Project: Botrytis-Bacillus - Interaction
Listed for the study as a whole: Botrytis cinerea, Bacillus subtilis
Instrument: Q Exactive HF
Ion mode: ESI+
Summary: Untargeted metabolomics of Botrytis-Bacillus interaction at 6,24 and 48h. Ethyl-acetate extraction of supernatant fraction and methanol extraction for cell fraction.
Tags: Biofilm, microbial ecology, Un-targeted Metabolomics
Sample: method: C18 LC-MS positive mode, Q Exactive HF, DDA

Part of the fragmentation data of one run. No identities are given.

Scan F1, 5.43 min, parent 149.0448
65.0390,260
73.0472,509
75.0267,269
91.0579,1000
91.0632,173
93.0367,623
121.0283,526
124.0402,212
149.0446,777

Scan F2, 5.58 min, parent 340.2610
57.0706,141
74.0971,1000
98.9846,469
303.3233,115

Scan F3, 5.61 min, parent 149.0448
54.0059,95
60.9828,93
65.0393,197
73.0474,263
75.0267,226
91.0578,713
93.0368,327
121.0285,1000
121.0393,360
133.0139,110
137.9890,112
149.0440,438

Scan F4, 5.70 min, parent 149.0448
73.0473,421
75.0268,316
84.9924,122
91.0579,1000
93.0368,445
121.0285,579
121.0378,131
149.0446,376

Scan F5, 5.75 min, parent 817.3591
176.9917,155
195.0022,210
224.1009,74
224.1209,103
246.9950,76
321.0341,285
339.0434,99
384.4545,64
501.3032,1000
615.1078,64
663.3578,390
725.3105,108
744.4895,60
817.3586,524

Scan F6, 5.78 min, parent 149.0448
73.0474,340
75.0269,225
91.0579,1000
93.0369,417
93.0700,120
121.0286,654
121.0387,214
149.0441,617

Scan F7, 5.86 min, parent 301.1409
84.0811,132
101.9390,38
165.9780,407
245.0792,75
301.1412,1000

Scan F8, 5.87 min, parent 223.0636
91.0576,242
149.0234,489
217.7549,1000
223.0631,305

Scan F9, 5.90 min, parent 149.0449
65.0394,269
73.0475,157
89.9569,59
91.0579,349
93.0371,118
104.8899,57
111.0443,74
121.0285,1000
121.0396,240
149.0450,168

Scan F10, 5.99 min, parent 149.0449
59.9512,144
65.0391,182
72.8993,146
73.0472,417
75.0266,171
76.8722,171
91.0580,1000
93.0367,308
96.9502,141
121.0288,993
121.0382,241
121.0666,162
149.0445,463

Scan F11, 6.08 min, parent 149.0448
65.0392,264
73.0473,327
75.0267,215
85.8739,158
91.0579,1000
93.0371,439
121.0286,806
121.0378,161
149.0450,584

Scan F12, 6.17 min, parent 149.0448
73.0473,465
91.0575,1000
93.0367,444
121.0286,729
149.0447,436

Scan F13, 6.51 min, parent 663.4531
55.0285,41
57.0705,274
126.8325,33
224.1032,53
224.1276,109
296.2180,37
327.0789,299
341.8819,35
383.1399,433
439.2027,664
447.1176,34
495.2656,1000
551.3282,322
607.3896,80

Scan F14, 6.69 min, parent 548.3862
57.0706,121
57.0848,39
74.0970,1000
212.0303,49
217.7548,172
217.7745,144
217.7949,61
303.3120,63
303.3483,51
352.6667,41
393.9752,41

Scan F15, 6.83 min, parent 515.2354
124.9373,58
198.9745,1000
216.9846,104
217.8686,186
217.9118,52
221.8805,52
221.9021,127
221.9246,71
423.1886,97
481.1788,52
515.2343,224

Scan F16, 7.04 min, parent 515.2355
124.9376,58
142.9475,27
178.2085,21
198.9742,1000
198.9952,50
216.9840,81
303.3188,62
423.1874,194
515.2344,171

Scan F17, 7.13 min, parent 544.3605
57.0707,88
59.0228,51
74.0970,1000
89.9120,57
121.0216,47
141.8862,59
224.1158,129
299.2573,130

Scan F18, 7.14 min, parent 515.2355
71.9943,58
124.9374,64
142.9485,61
198.9743,1000
216.9851,73
224.1181,105
423.1873,416
445.7646,60
466.8131,60
515.2335,234

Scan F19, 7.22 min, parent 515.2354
74.0614,22
76.9841,25
83.9093,25
124.9372,68
145.1774,28
198.9741,1000
216.9838,75
301.0160,26
423.1877,555
423.2445,23
515.2375,197

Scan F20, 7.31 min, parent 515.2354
97.9864,26
124.9375,80
198.9742,1000
203.8002,22
216.9843,55
303.3262,37
423.1885,658
515.2338,223

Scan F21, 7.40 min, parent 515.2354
61.8850,28
124.9375,67
172.0692,33
198.9743,1000
216.9846,60
224.1112,62
252.9711,31
322.9096,35
423.1878,687
515.2321,210

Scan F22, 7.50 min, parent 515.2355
124.9379,78
175.7900,28
198.9743,1000
212.8595,27
216.9860,41
217.8240,32
217.8550,53
217.8921,140
217.9309,28
303.3351,33
304.9811,30
423.1881,711
515.2349,206

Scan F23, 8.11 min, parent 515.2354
124.9374,88
198.9742,1000
216.9856,43
217.8471,23
217.8769,107
217.9091,36
303.3187,33
423.1881,723
515.2368,181

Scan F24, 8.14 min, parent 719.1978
137.0191,26
164.9299,84
195.0037,52
196.0062,26
198.9743,1000
198.9953,53
216.9841,65
217.9784,70
218.0047,146
238.9678,26
303.3235,35
423.1880,985
515.2355,827
537.2148,28

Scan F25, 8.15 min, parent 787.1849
124.9374,35
164.9296,95
184.0736,130
198.9743,1000
216.9845,34
238.9648,42
259.2466,27
303.3432,35
356.9298,50
423.1226,26
423.1879,942
515.2357,941
537.2147,50
604.3629,26

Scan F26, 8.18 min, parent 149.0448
73.0477,359
91.0578,1000
93.0369,478
105.9558,270
121.0288,530
149.0450,671

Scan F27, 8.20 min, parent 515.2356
124.9376,70
198.9742,1000
216.9857,51
423.1881,723
515.2358,223

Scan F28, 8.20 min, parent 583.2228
151.8956,48
198.9743,1000
233.1544,52
303.3140,87
303.3523,113
355.3376,54
423.1881,820
474.9114,51
515.2361,558

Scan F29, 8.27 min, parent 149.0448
65.0390,197
73.0471,390
75.0266,288
91.0578,1000
93.0369,321
117.9800,142
121.0282,519
121.0375,111
149.0446,537

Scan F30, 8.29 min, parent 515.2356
124.9375,70
198.9742,1000
216.9845,41
303.3125,41
303.3478,29
423.1229,26
423.1879,681
515.2361,198

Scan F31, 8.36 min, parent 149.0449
65.0390,223
72.9380,156
73.0475,371
75.0267,392
91.0579,1000
93.0372,531
113.9641,221
121.0287,391
131.9745,184
149.0451,521

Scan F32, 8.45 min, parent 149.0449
65.0393,146
72.9375,144
73.0474,422
75.0267,223
91.0578,1000
93.0369,385
107.9065,184
113.9639,235
121.0287,332
143.9277,157
149.0448,478

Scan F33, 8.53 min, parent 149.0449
73.0472,515
75.0266,303
79.9496,180
91.0579,1000
93.0371,486
107.9064,347
115.9700,345
120.9797,151
121.0287,419
125.9167,244
131.9742,238
138.9865,174
143.9268,286
149.0448,657

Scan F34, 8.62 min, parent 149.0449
73.0475,508
75.0268,268
79.9491,160
91.0579,1000
93.0369,493
107.9065,297
115.9701,403
116.9664,188
121.0285,532
121.0384,170
125.9163,157
131.9737,225
143.9275,181
149.0447,473

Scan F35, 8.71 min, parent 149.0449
73.0473,390
75.0266,252
79.9493,114
91.0577,1000
93.0368,433
107.9064,277
113.9639,118
115.9702,420
116.9665,179
121.0287,365
138.9866,163
143.9274,272
149.0452,323

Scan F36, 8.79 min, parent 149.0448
65.0391,164
73.0472,493
75.0267,266
91.0579,1000
93.0369,494
107.9061,235
113.9635,152
115.9702,426
116.9663,201
121.0285,465
125.9165,153
138.9857,149
143.9272,229
149.0443,675

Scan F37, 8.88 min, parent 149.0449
73.0473,456
75.0268,275
91.0578,1000
93.0369,403
107.9065,221
115.9701,322
116.9661,195
120.0187,103
121.0290,246
138.9863,127
143.9269,251
149.0449,479

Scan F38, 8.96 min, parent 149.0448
73.0474,390
75.0269,307
91.0578,1000
93.0370,487
106.0480,97
107.9064,229
115.9702,166
121.0285,334
133.0147,132
138.9865,183
143.9280,153
149.0448,398

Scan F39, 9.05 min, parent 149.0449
73.0476,483
75.0268,329
91.0579,1000
93.0374,552
107.9064,198
115.9701,331
116.9668,174
121.0286,253
138.9866,113
149.0446,651

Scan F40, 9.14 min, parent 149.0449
64.9714,95
65.0391,176
73.0473,344
75.0072,97
75.0267,261
91.0580,1000
93.0373,402
107.9064,131
115.9702,290
116.9666,111
121.0287,274
143.9274,133
149.0449,438

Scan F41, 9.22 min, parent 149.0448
59.0045,91
73.0473,432
75.0268,363
88.9610,87
91.0579,1000
93.0369,345
107.9062,149
115.9700,199
121.0290,239
121.0395,97
149.0445,484

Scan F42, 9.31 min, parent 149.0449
65.0392,138
73.0474,343
75.0267,254
79.9493,119
91.0579,1000
93.0369,486
115.9701,222
116.9661,112
121.0285,248
138.9866,116
143.9278,127
143.9765,137
149.0444,555

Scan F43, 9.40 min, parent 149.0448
73.0476,429
75.0266,333
91.0579,1000
93.0375,430
107.9065,92
115.9704,155
116.9658,81
121.0287,306
138.9860,153
149.0444,520

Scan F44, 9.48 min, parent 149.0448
65.0394,167
73.0472,414
75.0265,234
91.0579,1000
93.0374,542
107.9064,133
115.9698,177
121.0286,248
138.9862,90
143.9271,109
149.0442,422

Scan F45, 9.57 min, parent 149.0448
73.0474,503
75.0267,247
79.9492,86
91.0579,1000
93.0374,540
107.9069,98
115.9700,139
116.9664,80
121.0284,243
149.0448,500

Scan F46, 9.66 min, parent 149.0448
73.0473,612
75.0268,342
79.9491,126
91.0578,1000
93.0371,646
115.9700,210
116.9662,187
121.0286,352
149.0446,726

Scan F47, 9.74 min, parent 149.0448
51.9334,80
57.9022,96
66.0711,76
73.0473,450
75.0267,284
91.0578,1000
93.0372,542
115.9702,226
116.9485,104
121.0283,348
121.0388,135
149.0445,630

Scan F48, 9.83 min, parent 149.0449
73.0474,604
75.0268,259
91.0579,1000
93.0372,511
100.9019,87
115.9700,195
116.9664,122
121.0285,332
121.0386,84
125.1503,92
125.9164,86
127.1380,97
131.0317,92
149.0449,549

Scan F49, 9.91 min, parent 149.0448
61.9238,90
73.0019,81
73.0474,496
75.0267,331
91.0579,1000
93.0370,619
115.9705,129
116.9663,88
121.0286,247
138.9854,124
149.0446,629

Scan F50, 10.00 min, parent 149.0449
73.0472,419
75.0267,348
80.0577,87
91.0579,1000
93.0368,432
105.9481,98
115.9701,273
116.9664,98
121.0286,278
121.0388,112
149.0446,565
